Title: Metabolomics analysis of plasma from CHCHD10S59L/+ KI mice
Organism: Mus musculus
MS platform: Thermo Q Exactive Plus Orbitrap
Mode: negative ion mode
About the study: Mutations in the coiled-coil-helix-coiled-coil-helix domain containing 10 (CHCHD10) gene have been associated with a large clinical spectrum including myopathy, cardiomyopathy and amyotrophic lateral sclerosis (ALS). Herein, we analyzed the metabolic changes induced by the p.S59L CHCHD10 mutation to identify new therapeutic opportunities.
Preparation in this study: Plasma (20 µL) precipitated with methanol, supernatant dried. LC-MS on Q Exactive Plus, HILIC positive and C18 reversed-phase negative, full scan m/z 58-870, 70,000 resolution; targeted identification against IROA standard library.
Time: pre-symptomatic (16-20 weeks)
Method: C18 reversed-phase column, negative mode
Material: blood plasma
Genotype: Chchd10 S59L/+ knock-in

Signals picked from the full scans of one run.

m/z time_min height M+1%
59.012 1.93 3.6e5 -
245.967 1.93 2.2e5 -
251.924 1.93 1.8e5 -
68.994 1.93 6.0e5 -
237.934 1.93 5.7e5 7
245.983 1.93 2.6e5 -
96.984 1.94 2.0e5 -
145.050 1.95 2.1e5 -
313.066 1.96 7.5e5 -
215.032 1.96 6.2e5 -
347.004 1.96 5.6e5 -
167.020 1.96 3.0e5 -
209.833 1.96 3.0e5 -
463.944 1.96 1.9e5 -
142.050 1.97 1.1e6 9
96.985 1.97 1.7e5 -
96.934 1.99 2.1e5 -
96.949 1.99 3.7e5 -
100.039 1.99 2.6e5 -
174.828 2.00 2.6e5 -
611.145 2.01 1.0e6 27
79.956 2.01 1.7e5 -
235.072 2.01 2.3e5 -
129.018 2.02 3.7e5 -
96.933 2.03 1.8e5 -
709.113 2.04 2.6e5 -
88.039 2.05 2.5e5 -
85.028 2.05 1.7e5 -
237.934 2.05 3.6e5 -
229.902 2.06 7.8e5 -
96.984 2.06 2.2e5 -
222.989 2.06 3.7e5 -
259.999 2.07 4.6e5 -
171.027 2.07 2.7e5 -
232.998 2.07 1.9e5 -
227.905 2.07 1.1e6 -
117.018 2.07 4.8e5 -
96.985 2.08 1.9e5 -
221.066 2.08 6.1e5 -
96.933 2.09 2.3e5 -
114.933 2.10 6.2e5 -
68.994 2.11 6.7e5 -
253.093 2.11 3.1e5 -
231.854 2.13 2.2e5 -
213.887 2.13 7.8e5 -
96.984 2.13 2.4e5 -
99.924 2.15 4.7e5 -
96.984 2.15 2.2e5 -
387.115 2.15 2.2e5 -
145.050 2.15 1.7e5 -
103.919 2.16 9.7e5 -
61.987 2.16 3.5e5 -
180.912 2.16 3.1e5 -
219.077 2.16 2.3e5 -
79.956 2.16 1.9e5 -
97.963 2.16 1.8e5 -
114.933 2.16 6.3e5 -
239.903 2.16 5.0e5 -
239.887 2.16 2.6e5 -
221.825 2.17 2.0e5 -
358.811 2.17 2.9e5 -
297.734 2.18 1.8e5 -
96.949 2.19 6.4e5 -
79.956 2.19 2.1e5 -
99.924 2.20 4.2e5 -
96.934 2.20 2.7e5 -
96.949 2.21 4.8e5 -
79.956 2.22 1.9e5 -
278.880 2.22 2.2e5 -
243.878 2.23 1.8e5 -
96.984 2.23 2.5e5 -
247.839 2.24 1.2e6 -
216.909 2.24 4.7e5 -
61.987 2.24 3.3e5 -
309.870 2.25 1.7e5 -
96.984 2.25 2.7e5 -
198.885 2.25 1.8e5 -
164.947 2.26 3.9e5 -
169.882 2.26 2.5e5 -
194.927 2.26 4.7e5 -
96.949 2.26 4.4e5 -
96.934 2.27 2.3e5 -
104.042 2.27 3.2e5 -
237.888 2.27 2.5e5 -
96.985 2.28 2.4e5 -
133.050 2.28 2.1e5 -
79.956 2.29 2.3e5 -
183.876 2.30 5.2e5 -
185.892 2.30 2.0e5 -
253.919 2.31 9.8e5 -
232.883 2.31 1.8e5 -
222.989 2.32 4.5e5 -
227.905 2.32 3.6e5 -
97.958 2.32 8.9e5 -
247.963 2.32 4.3e5 -
265.920 2.32 3.5e5 -
98.963 2.34 9.5e5 -
196.885 2.34 7.4e5 -
99.924 2.34 5.1e5 -
229.902 2.34 2.7e5 -
209.929 2.34 2.1e5 -
61.987 2.34 4.1e5 -
79.956 2.34 2.3e5 -
96.984 2.37 2.5e5 -
79.956 2.37 2.2e5 -
291.865 2.38 2.6e5 -
96.985 2.38 2.2e5 -
61.987 2.38 3.1e5 -
96.984 2.38 2.8e5 -
79.956 2.40 1.9e5 -
118.926 2.41 3.4e5 -
96.985 2.42 2.2e5 -
96.934 2.43 2.3e5 -
61.987 2.45 3.4e5 -
118.926 2.45 2.8e5 -
96.934 2.45 2.6e5 -
99.924 2.49 4.6e5 -
145.050 2.49 3.5e5 11
118.926 2.49 3.3e5 -
79.956 2.50 2.0e5 -
145.050 2.50 3.9e5 -
96.984 2.50 2.4e5 -
204.892 2.51 3.4e5 -
390.108 2.51 6.2e5 15
96.984 2.52 2.0e5 -
159.029 2.53 4.1e5 -
96.949 2.53 3.8e5 -
260.024 2.54 2.9e5 14
293.144 2.54 1.9e5 -
114.933 2.54 5.3e5 -
130.086 2.54 1.1e6 -
202.108 2.54 5.3e5 -
79.956 2.54 1.9e5 -
99.924 2.56 4.4e5 -
227.067 2.57 4.5e5 13
273.073 2.57 2.8e5 14
61.987 2.57 3.1e5 -
96.934 2.57 2.0e5 -
226.918 2.58 2.9e5 -
96.949 2.59 4.1e5 -
118.926 2.61 3.2e5 -
96.984 2.63 1.7e5 -
99.924 2.68 4.0e5 -
118.926 2.71 2.9e5 -
99.924 2.73 4.0e5 -
96.949 2.73 3.7e5 -
115.039 2.74 2.1e5 -
99.924 2.75 4.2e5 -
61.987 2.77 2.5e5 -
118.926 2.79 2.6e5 -
101.023 2.79 4.1e5 -
103.039 2.80 7.2e5 -
180.033 2.80 2.4e5 -
129.018 2.81 4.4e5 -
85.028 2.81 1.8e5 -
173.008 2.81 9.9e5 8
99.924 2.82 4.1e5 -
147.065 2.83 2.8e5 -
118.926 2.85 2.8e5 -
118.926 2.87 2.4e5 -
145.050 2.88 2.0e5 -
118.926 2.88 2.6e5 -
99.924 2.89 4.2e5 -
119.034 2.89 3.2e5 -
188.002 2.91 3.1e5 9
281.914 2.94 3.6e5 -
255.900 2.94 3.5e5 -
275.958 2.94 6.9e5 8
87.044 2.94 5.9e5 5
291.877 2.94 5.7e5 6
113.023 2.94 3.1e5 -
267.074 2.94 2.3e5 11
250.985 2.94 2.3e5 -
182.045 2.94 1.9e5 -
247.963 2.95 2.7e5 -
257.897 2.95 2.2e5 -
118.926 2.96 3.0e5 -
99.924 3.03 4.1e5 -
118.926 3.04 2.8e5 -
160.061 3.05 3.9e5 9
61.987 3.05 2.7e5 -
209.833 3.07 2.6e5 -
118.926 3.07 2.5e5 -
205.839 3.07 8.1e5 -
103.039 3.08 4.6e5 -
219.845 3.08 1.8e5 -
118.926 3.10 2.5e5 -
118.926 3.12 2.7e5 -
103.039 3.14 4.3e5 -
118.926 3.15 2.6e5 -
205.935 3.16 1.9e5 -
119.034 3.17 3.0e5 -
207.836 3.18 7.9e5 -
161.849 3.19 1.7e5 -
90.932 3.20 2.1e5 -
215.868 3.21 5.4e5 -
118.926 3.21 2.6e5 -
118.926 3.24 2.8e5 -
103.039 3.25 3.8e5 -
217.865 3.25 3.5e5 -
118.926 3.29 2.6e5 -
117.055 3.29 1.8e5 -
103.039 3.34 3.8e5 -
103.039 3.36 3.7e5 -
119.034 3.36 3.2e5 -
355.000 3.37 3.1e5 -
318.010 3.37 2.7e5 -
118.926 3.37 2.4e5 -
298.966 3.37 1.8e5 -
303.931 3.37 1.7e5 -
136.891 3.37 3.5e5 -
288.937 3.37 2.8e5 -
113.925 3.37 2.3e5 -
480.030 3.37 1.9e5 -
308.995 3.38 1.2e6 8
428.068 3.38 7.6e5 25
299.936 3.38 6.8e5 13
297.939 3.38 5.8e5 13
99.925 3.38 5.6e5 -
324.914 3.38 4.3e5 12
294.030 3.38 4.1e5 -
248.033 3.38 2.8e5 12
418.040 3.38 2.7e5 23
290.934 3.38 1.8e5 -
232.059 3.38 8.8e5 11
474.074 3.38 5.7e5 25
593.148 3.38 2.4e5 33
123.901 3.38 2.1e5 -
353.021 3.38 1.9e5 -
360.957 3.39 1.9e5 -
342.992 3.39 1.8e5 -
147.044 3.39 4.4e5 13
142.050 3.39 3.7e5 9
312.003 3.39 2.1e5 12
113.925 3.40 2.3e5 -
145.050 3.41 2.9e5 -
118.926 3.41 2.6e5 -
370.128 3.41 2.5e5 -
118.926 3.43 2.3e5 -
147.065 3.44 2.9e5 -
172.829 3.44 8.3e5 -
257.819 3.47 2.5e5 -
255.822 3.47 2.6e5 -
213.889 3.48 1.8e5 -
118.926 3.48 2.4e5 -
103.039 3.51 3.1e5 -
103.039 3.53 3.3e5 -
118.926 3.53 2.3e5 -
90.932 3.58 1.8e5 -
99.925 3.59 4.4e5 -
233.947 3.75 1.8e5 -
277.087 3.76 4.2e5 13
90.026 3.76 2.2e5 -
352.854 3.77 4.3e5 -
90.932 3.77 1.9e5 -
103.039 3.80 2.9e5 -
245.114 3.81 6.0e5 -
261.851 3.83 2.7e5 -
179.936 3.85 2.3e5 -
285.909 3.85 2.0e5 -
99.925 3.85 4.0e5 -
103.039 3.89 2.8e5 -
297.119 3.90 2.3e5 -
117.055 3.93 6.9e5 6
142.050 3.93 3.0e5 11
90.932 3.99 1.9e5 -
198.936 4.03 8.5e5 3
118.926 4.04 2.4e5 -
163.941 4.06 2.1e5 -
197.902 4.08 2.9e5 -
90.932 4.09 1.9e5 -
144.066 4.13 3.9e5 -
112.936 4.17 2.4e5 -
118.926 4.17 2.3e5 -
118.926 4.26 2.2e5 -
235.072 4.28 1.9e5 -
103.039 4.30 2.6e5 -
159.859 4.30 2.4e5 -
347.099 4.33 3.6e5 -
225.897 4.34 5.9e5 3
112.937 4.34 1.9e5 -
227.894 4.37 2.0e5 -
118.926 4.41 2.4e5 -
117.018 4.43 1.9e5 -
99.925 4.45 4.3e5 -
314.938 4.46 1.8e5 -
113.925 4.46 1.7e5 -
288.989 4.47 5.2e5 -
304.908 4.48 3.8e5 6
157.862 4.48 3.6e5 -
74.023 4.49 5.4e5 -
122.893 4.49 4.2e5 -
199.805 4.49 4.1e5 -
118.926 4.49 2.3e5 -
219.845 4.49 1.8e5 -
334.995 4.49 1.7e5 -
162.838 4.49 2.1e5 -
274.025 4.49 2.0e5 -
205.839 4.50 9.5e5 -
197.807 4.50 8.5e5 -
207.836 4.50 8.3e5 -
212.054 4.50 6.7e5 8
195.810 4.50 6.5e5 -
215.033 4.50 2.9e5 -
209.833 4.50 2.7e5 -
117.018 4.50 2.0e5 -
92.927 4.50 1.8e5 -
260.994 4.50 1.8e5 -
119.034 4.50 3.2e5 -
103.039 4.50 2.5e5 -
90.026 4.50 2.4e5 -
113.925 4.51 1.9e5 -
118.926 4.53 2.2e5 -
113.925 4.58 1.8e5 -
118.926 4.59 2.5e5 -
118.926 4.62 2.3e5 -
217.865 4.65 4.4e5 -
90.932 4.65 2.0e5 -
118.926 4.68 2.2e5 -
297.119 4.69 1.7e5 13
118.926 4.70 2.2e5 -
175.060 4.72 2.0e5 -
118.926 4.74 2.5e5 -
117.055 4.75 1.2e6 7
261.978 4.75 2.8e5 9
241.921 4.75 2.4e5 -
113.925 4.76 2.2e5 -
299.078 4.77 1.8e5 17
236.930 4.80 1.7e5 -
87.044 4.80 1.7e5 -
117.018 4.81 2.5e5 -
257.078 4.82 2.6e5 17
118.926 4.84 2.5e5 -
294.085 4.85 3.5e5 11
248.079 4.85 2.0e5 -
134.046 4.85 2.8e5 -
344.999 4.86 4.4e5 15
102.956 4.86 3.0e5 -
160.841 4.86 2.6e5 -
342.000 4.86 2.4e5 -
132.867 4.86 2.2e5 -
215.032 4.86 1.9e5 -
261.978 4.87 3.2e5 10
241.921 4.87 2.7e5 -
159.065 4.88 4.0e5 10
103.039 4.88 2.5e5 -
113.925 4.90 2.1e5 -
235.082 4.90 2.6e5 -
309.110 4.92 8.6e5 16
118.926 4.92 2.5e5 -
117.018 4.95 2.7e5 -
99.925 4.95 4.9e5 -
118.926 4.95 2.5e5 -
328.046 4.96 2.3e5 -
118.926 4.99 2.5e5 -
425.042 5.01 1.8e5 -
236.093 5.02 8.0e5 14
188.092 5.02 1.7e5 -
394.112 5.03 2.8e5 21
174.828 5.05 3.5e5 -
168.835 5.06 1.1e6 -
161.081 5.07 3.0e5 8
117.018 5.08 2.4e5 -
118.926 5.11 2.5e5 -
313.057 5.12 4.8e5 18
144.922 5.14 6.4e5 -
233.931 5.15 2.7e5 -
118.926 5.15 2.2e5 -
287.089 5.15 1.1e6 12
277.060 5.15 3.6e5 14
365.948 5.15 2.1e5 15
117.018 5.16 2.3e5 -
118.926 5.19 2.6e5 -
117.018 5.19 2.4e5 -
215.868 5.20 7.0e5 -
158.081 5.23 2.2e5 -
281.089 5.23 2.2e5 13
136.871 5.23 2.1e5 -
134.874 5.24 1.7e5 -
118.926 5.25 2.4e5 -
144.923 5.26 7.4e5 -
187.061 5.27 6.6e5 10
119.034 5.27 3.4e5 -
116.049 5.27 6.7e5 -
394.011 5.27 6.2e5 -
552.096 5.27 4.8e5 28
338.947 5.27 3.6e5 -
445.129 5.27 2.3e5 33
339.058 5.27 2.1e5 15
710.180 5.27 2.0e5 34
506.090 5.27 1.9e5 42
357.021 5.27 1.9e5 33
349.009 5.27 1.7e5 -
429.155 5.28 9.2e5 20
333.041 5.28 5.3e5 18
287.044 5.28 4.6e5 -
117.018 5.28 3.3e5 -
146.053 5.28 2.0e5 -
261.042 5.28 4.2e5 12
336.950 5.28 3.1e5 15
